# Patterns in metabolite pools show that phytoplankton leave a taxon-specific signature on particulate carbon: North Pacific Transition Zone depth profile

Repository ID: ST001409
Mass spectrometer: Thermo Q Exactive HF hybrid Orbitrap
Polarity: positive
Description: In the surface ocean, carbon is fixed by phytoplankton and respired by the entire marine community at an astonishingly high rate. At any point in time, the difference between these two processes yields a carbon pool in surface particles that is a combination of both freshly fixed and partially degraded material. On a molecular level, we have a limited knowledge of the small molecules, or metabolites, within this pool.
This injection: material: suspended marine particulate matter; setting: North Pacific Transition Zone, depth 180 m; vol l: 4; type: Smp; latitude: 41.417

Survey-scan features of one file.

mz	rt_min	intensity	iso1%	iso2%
200.128	5.43	3.5e4	-	-
133.076	5.43	3.2e4	-	-
202.108	5.44	5.2e4	-	-
95.086	5.44	3.8e4	-	-
188.118	5.44	3.7e4	-	-
147.092	5.44	3.1e4	-	-
316.285	5.46	3.9e4	-	-
102.055	5.46	3.4e4	-	-
98.097	5.46	3.3e4	-	-
429.279	5.46	2.7e4	-	-
176.093	5.47	3.2e4	-	-
130.061	5.47	2.9e4	-	-
593.198	5.49	7.0e4	-	-
166.109	5.49	3.5e4	-	-
400.973	5.49	3.2e4	-	-
213.094	5.50	1.4e5	-	-
140.062	5.50	3.9e4	-	-
262.144	5.50	3.7e4	-	-
164.071	5.50	3.5e4	-	-
161.071	5.50	2.9e4	-	-
158.118	5.52	8.3e4	-	-
199.181	5.52	7.0e4	-	-
368.822	5.52	4.7e4	-	-
172.097	5.52	2.8e4	-	-
100.051	5.53	3.7e4	-	-
106.053	5.55	3.6e4	-	-
299.161	5.55	3.6e4	-	-
230.103	5.56	3.7e4	-	-
277.199	5.58	5.7e4	-	-
139.052	5.58	3.5e4	-	-
227.531	5.58	3.5e4	-	-
578.275	5.58	3.2e4	-	-
277.935	5.58	3.2e4	-	-
162.066	5.58	2.6e4	-	-
117.103	5.59	3.6e4	-	-
183.113	5.59	3.4e4	-	-
106.066	5.59	3.1e4	-	-
203.129	5.59	2.6e4	-	-
183.102	5.59	2.6e4	-	-
119.061	5.62	4.7e4	-	-
238.119	5.62	3.4e4	-	-
211.108	5.62	3.0e4	-	-
192.139	5.62	2.9e4	-	-
174.022	5.64	1.5e5	-	-
200.049	5.64	5.6e4	-	-
111.075	5.64	3.8e4	-	-
206.129	5.64	3.6e4	-	-
146.118	5.65	6.6e4	-	-
211.300	5.65	3.7e4	-	-
60.056	5.65	2.8e4	-	-
367.952	5.67	3.2e4	-	-
102.055	5.67	3.1e4	-	-
145.097	5.68	4.2e4	-	-
153.091	5.68	3.1e4	-	-
243.135	5.68	2.9e4	-	-
356.938	5.70	4.7e4	-	-
167.101	5.70	3.9e4	-	-
331.202	5.73	4.3e4	-	-
149.060	5.73	4.1e4	-	-
209.129	5.73	2.8e4	-	-
98.080	5.73	2.8e4	-	-
278.248	5.73	2.7e4	-	-
420.332	5.73	2.5e4	-	-
314.908	5.73	2.5e4	-	-
135.097	5.74	1.2e5	-	-
133.076	5.74	4.2e4	-	-
342.218	5.74	4.1e4	-	-
484.058	5.74	4.0e4	-	-
98.097	5.74	2.8e4	-	-
180.096	5.76	9.1e4	-	-
182.109	5.76	8.7e4	-	-
93.045	5.76	3.1e4	-	-
330.264	5.76	2.7e4	-	-
488.844	5.77	3.6e4	-	-
64.065	5.77	3.0e4	-	-
354.051	5.77	2.9e4	-	-
244.264	5.79	4.4e4	-	-
581.146	5.79	3.2e4	-	-
196.885	5.79	3.2e4	-	-
169.108	5.79	2.9e4	-	-
133.084	5.80	8.9e4	-	-
89.035	5.80	3.0e4	-	-
308.197	5.80	2.8e4	-	-
406.223	5.82	2.9e4	-	-
240.171	5.84	3.5e4	-	-
130.061	5.84	3.5e4	-	-
183.102	5.84	3.2e4	-	-
206.129	5.84	3.0e4	-	-
112.059	5.85	2.9e4	-	-
195.113	5.87	5.2e4	-	-
717.128	5.87	4.3e4	-	-
149.107	5.87	3.8e4	-	-
299.161	5.87	3.7e4	-	-
416.987	5.87	3.7e4	-	-
242.158	5.87	2.5e4	-	-
114.128	5.88	5.5e4	-	-
226.180	5.88	3.5e4	-	-
177.102	5.88	3.1e4	-	-
230.103	5.88	3.0e4	-	-
161.096	5.88	2.9e4	-	-
106.053	5.90	3.4e4	-	-
194.104	5.91	2.8e4	-	-
186.222	5.94	3.9e4	-	-
328.202	5.94	3.6e4	-	-
251.985	5.94	3.5e4	-	-
147.931	5.94	3.3e4	-	-
148.039	5.94	3.3e4	-	-
98.097	5.94	3.0e4	-	-
140.071	5.94	2.7e4	-	-
98.080	5.96	3.2e4	-	-
238.119	5.96	3.2e4	-	-
210.124	5.96	2.9e4	-	-
192.088	5.96	2.6e4	-	-
100.051	5.97	3.2e4	-	-
103.055	5.97	3.0e4	-	-
105.034	5.97	2.9e4	-	-
158.096	5.97	2.8e4	-	-
249.185	5.99	4.2e4	-	-
242.284	5.99	3.1e4	-	-
354.051	6.00	4.0e4	-	-
280.121	6.00	3.6e4	-	-
243.134	6.00	3.3e4	-	-
169.109	6.03	4.1e4	-	-
111.075	6.03	4.0e4	-	-
487.655	6.03	3.7e4	-	-
245.150	6.03	3.1e4	-	-
209.103	6.03	2.8e4	-	-
686.690	6.05	4.8e4	-	-
218.139	6.05	4.6e4	-	-
174.113	6.05	4.6e4	-	-
215.103	6.05	3.3e4	-	-
76.076	6.05	2.6e4	-	-
315.043	6.06	4.0e4	-	-
240.171	6.06	3.2e4	-	-
164.107	6.06	2.6e4	-	-
213.094	6.08	1.3e5	-	-
230.140	6.08	1.2e5	-	-
97.065	6.08	3.8e4	-	-
262.144	6.08	3.5e4	-	-
211.108	6.08	3.0e4	-	-
530.143	6.08	2.8e4	-	-
107.086	6.08	2.7e4	-	-
128.131	6.09	1.2e5	-	-
421.233	6.09	4.0e4	-	-
183.102	6.09	3.6e4	-	-
230.103	6.09	3.2e4	-	-
350.612	6.09	3.1e4	-	-
98.080	6.09	2.8e4	-	-
136.022	6.09	2.7e4	-	-
144.077	6.11	3.8e4	-	-
149.931	6.11	3.5e4	-	-
272.150	6.11	3.1e4	-	-
192.138	6.11	3.1e4	-	-
132.077	6.11	2.7e4	-	-
115.095	6.12	3.7e4	-	-
220.133	6.14	3.6e4	-	-
177.102	6.14	3.5e4	-	-
284.295	6.15	3.8e4	-	-
193.002	6.17	3.0e4	-	-
288.144	6.20	4.6e4	-	-
330.264	6.20	3.6e4	-	-
64.065	6.20	3.4e4	-	-
162.066	6.20	2.9e4	-	-
397.912	6.22	1.1e5	-	-
95.086	6.22	3.9e4	-	-
717.127	6.22	3.2e4	-	-
280.170	6.22	2.8e4	-	-
242.158	6.23	3.9e4	-	-
280.121	6.23	3.4e4	-	-
234.135	6.23	3.3e4	-	-
200.103	6.23	3.1e4	-	-
188.092	6.23	3.0e4	-	-
366.210	6.23	2.9e4	-	-
192.123	6.25	1.1e5	-	-
218.129	6.25	4.1e4	-	-
261.121	6.25	3.4e4	-	-
112.059	6.25	2.9e4	-	-
113.035	6.25	2.6e4	-	-
186.113	6.26	3.9e4	-	-
399.395	6.26	3.5e4	-	-
149.107	6.29	3.4e4	-	-
156.138	6.29	2.8e4	-	-
484.058	6.31	3.1e4	-	-
240.142	6.32	1.0e5	-	-
107.050	6.32	4.1e4	-	-
136.022	6.32	3.7e4	-	-
115.123	6.32	3.5e4	-	-
201.113	6.32	3.4e4	-	-
155.107	6.32	3.3e4	-	-
164.107	6.32	3.3e4	-	-
161.082	6.32	3.3e4	-	-
242.284	6.35	3.7e4	-	-
398.994	6.35	3.7e4	-	-
226.108	6.35	3.6e4	-	-
174.103	6.37	4.5e4	-	-
145.097	6.37	4.5e4	-	-
192.138	6.37	3.5e4	-	-
159.113	6.37	3.2e4	-	-
102.075	6.38	7.2e4	-	-
226.180	6.38	3.9e4	-	-
274.274	6.38	3.9e4	-	-
160.087	6.38	3.7e4	-	-
172.097	6.38	3.4e4	-	-
209.129	6.38	3.3e4	-	-
106.065	6.38	2.7e4	-	-
210.160	6.40	1.6e5	-	-
152.118	6.40	4.9e4	-	-
331.202	6.40	4.7e4	-	-
318.170	6.40	4.0e4	-	-
298.274	6.40	3.5e4	-	-
446.865	6.40	2.8e4	-	-
259.255	6.41	5.4e4	-	-
240.171	6.41	3.3e4	-	-
552.209	6.41	3.1e4	-	-
209.103	6.41	2.9e4	-	-
178.097	6.43	7.7e4	-	-
220.119	6.43	4.8e4	-	-
196.145	6.43	4.8e4	-	-
200.128	6.43	4.5e4	-	-
394.189	6.43	4.4e4	-	-
230.103	6.43	4.1e4	-	-
211.300	6.43	3.8e4	-	-
212.895	6.43	3.4e4	-	-
272.150	6.43	3.1e4	-	-
186.222	6.43	3.0e4	-	-
130.061	6.43	3.0e4	-	-
207.124	6.44	1.3e5	-	-
137.082	6.44	1.2e5	-	-
151.087	6.44	1.2e5	-	-
179.093	6.44	9.5e4	-	-
155.082	6.44	8.7e4	-	-
73.077	6.44	7.7e4	-	-
195.124	6.44	6.8e4	-	-
164.093	6.44	6.4e4	-	-
169.109	6.44	6.3e4	-	-
100.051	6.44	5.4e4	-	-
219.124	6.44	5.3e4	-	-
184.108	6.44	4.6e4	-	-
128.107	6.44	4.3e4	-	-
156.113	6.44	3.3e4	-	-
161.071	6.44	3.1e4	-	-
64.065	6.44	2.7e4	-	-
123.067	6.44	2.4e4	-	-
208.108	6.46	5.3e4	-	-
104.107	6.46	4.0e4	-	-
111.075	6.46	4.0e4	-	-
168.088	6.46	3.9e4	-	-
135.092	6.46	3.2e4	-	-
247.167	6.47	1.6e5	-	-
192.113	6.47	6.1e4	-	-
115.095	6.47	3.5e4	-	-
121.076	6.47	3.1e4	-	-
313.143	6.49	5.7e4	-	-
154.061	6.49	4.0e4	-	-
301.176	6.49	3.8e4	-	-
234.134	6.49	3.6e4	-	-
221.129	6.49	3.5e4	-	-
210.124	6.49	3.3e4	-	-
192.088	6.49	3.2e4	-	-
189.002	6.49	3.1e4	-	-
278.248	6.49	2.7e4	-	-
166.109	6.50	4.0e4	-	-
206.129	6.50	3.9e4	-	-
150.078	6.52	9.9e4	-	-
197.129	6.52	4.7e4	-	-
238.119	6.52	3.7e4	-	-
380.174	6.53	7.3e4	-	-
188.118	6.53	3.3e4	-	-
262.144	6.53	3.1e4	-	-
249.185	6.53	3.0e4	-	-
105.034	6.53	2.8e4	-	-
256.300	6.55	5.4e4	-	-
108.056	6.55	4.9e4	-	-
97.065	6.55	3.2e4	-	-
256.264	6.55	3.0e4	-	-
245.150	6.55	3.0e4	-	-
142.086	6.56	1.2e5	-	-
399.911	6.56	9.4e4	-	-
332.186	6.56	4.8e4	-	-
177.077	6.56	4.4e4	-	-
176.093	6.56	4.2e4	-	-
211.108	6.56	4.2e4	-	-
150.091	6.56	4.0e4	-	-
226.180	6.56	3.4e4	-	-
229.191	6.56	3.1e4	-	-
717.127	6.56	3.0e4	-	-
211.144	6.58	5.2e4	-	-
166.117	6.58	4.1e4	-	-
154.086	6.58	3.7e4	-	-
165.139	6.58	3.2e4	-	-
505.221	6.58	2.9e4	-	-
461.168	6.59	4.8e4	-	-
204.124	6.59	4.8e4	-	-
226.108	6.59	4.3e4	-	-
95.086	6.59	4.0e4	-	-
210.124	6.59	3.2e4	-	-
147.931	6.61	3.9e4	-	-
187.097	6.61	3.5e4	-	-
274.274	6.61	3.5e4	-	-
218.103	6.61	3.2e4	-	-
140.107	6.61	3.2e4	-	-
225.123	6.62	4.1e4	-	-
354.051	6.62	3.8e4	-	-
183.102	6.62	3.3e4	-	-
250.080	6.64	4.0e4	-	-
138.049	6.65	5.7e4	-	-
191.129	6.65	5.1e4	-	-
114.128	6.65	4.6e4	-	-
148.039	6.65	4.3e4	-	-
209.129	6.65	3.3e4	-	-
194.104	6.65	3.2e4	-	-
107.086	6.65	2.9e4	-	-
112.059	6.67	4.5e4	-	-
336.147	6.67	4.5e4	-	-
240.123	6.67	4.5e4	-	-
561.700	6.67	4.4e4	-	-
316.285	6.67	4.2e4	-	-
136.076	6.67	4.2e4	-	-
172.097	6.67	3.9e4	-	-
203.129	6.67	3.4e4	-	-
579.688	6.68	3.5e4	-	-
226.211	6.68	3.3e4	-	-
184.108	6.68	3.2e4	-	-
340.165	6.68	2.9e4	-	-
439.186	6.70	9.5e4	-	-
135.092	6.70	3.8e4	-	-
132.138	6.70	3.1e4	-	-
227.530	6.71	4.1e4	-	-
105.045	6.71	3.9e4	-	-
233.140	6.71	3.0e4	-	-
101.060	6.73	3.8e4	-	-
212.139	6.74	1.0e5	-	-
198.099	6.74	6.4e4	-	-
89.035	6.74	3.3e4	-	-
167.101	6.74	3.3e4	-	-
413.161	6.74	3.1e4	-	-
219.170	6.76	5.3e4	-	-
64.065	6.76	3.3e4	-	-
318.155	6.76	3.1e4	-	-
161.096	6.77	3.6e4	-	-
356.938	6.77	3.4e4	-	-
240.171	6.77	3.3e4	-	-
168.150	6.77	3.2e4	-	-
92.071	6.77	3.1e4	-	-
358.887	6.79	3.8e4	-	-
234.134	6.79	3.4e4	-	-
207.171	6.80	5.4e4	-	-
446.665	6.82	5.1e4	-	-
76.125	6.82	4.5e4	-	-
313.143	6.82	4.2e4	-	-
214.119	6.82	3.3e4	-	-
97.992	6.82	3.3e4	-	-
75.905	6.83	8.3e4	-	-
237.123	6.83	3.7e4	-	-
255.091	6.85	9.0e4	-	-
193.155	6.85	8.6e4	-	-
100.051	6.85	4.6e4	-	-
402.128	6.85	3.6e4	-	-
176.093	6.85	3.0e4	-	-
616.287	6.85	2.8e4	-	-
414.989	6.87	1.1e5	-	-
431.003	6.87	1.0e5	-	-
463.047	6.87	6.9e4	-	-
91.030	6.87	6.7e4	-	-
296.966	6.87	3.8e4	-	-
113.035	6.87	3.7e4	-	-
126.086	6.87	3.4e4	-	-
111.075	6.87	3.2e4	-	-
492.056	6.88	6.1e4	-	-
76.027	6.88	5.6e4	-	-
202.108	6.88	4.7e4	-	-
385.197	6.88	3.9e4	-	-
579.688	6.88	3.8e4	-	-
713.026	6.88	3.5e4	-	-
506.039	6.88	3.4e4	-	-
517.937	6.90	6.8e4	-	-
117.103	6.91	1.0e5	-	-
490.058	6.91	9.7e4	-	-
181.022	6.91	7.7e4	-	-
206.035	6.91	7.2e4	-	-
519.936	6.91	6.1e4	-	-
465.045	6.91	4.7e4	-	-
121.076	6.91	4.5e4	-	-
95.086	6.91	4.0e4	-	-
236.910	6.91	3.2e4	-	-
269.955	6.93	1.4e5	-	-
267.957	6.93	1.3e5	-	-
170.129	6.93	5.2e4	-	-
200.103	6.93	5.1e4	-	-
416.987	6.93	4.9e4	-	-
472.895	6.93	4.0e4	-	-
200.128	6.93	3.9e4	-	-
161.071	6.93	3.7e4	-	-
240.123	6.93	3.4e4	-	-
104.107	6.94	4.8e4	-	-
226.108	6.94	3.8e4	-	-
251.985	6.94	2.9e4	-	-
561.700	6.96	6.9e4	-	-
110.080	6.96	6.1e4	-	-
208.033	6.96	4.2e4	-	-
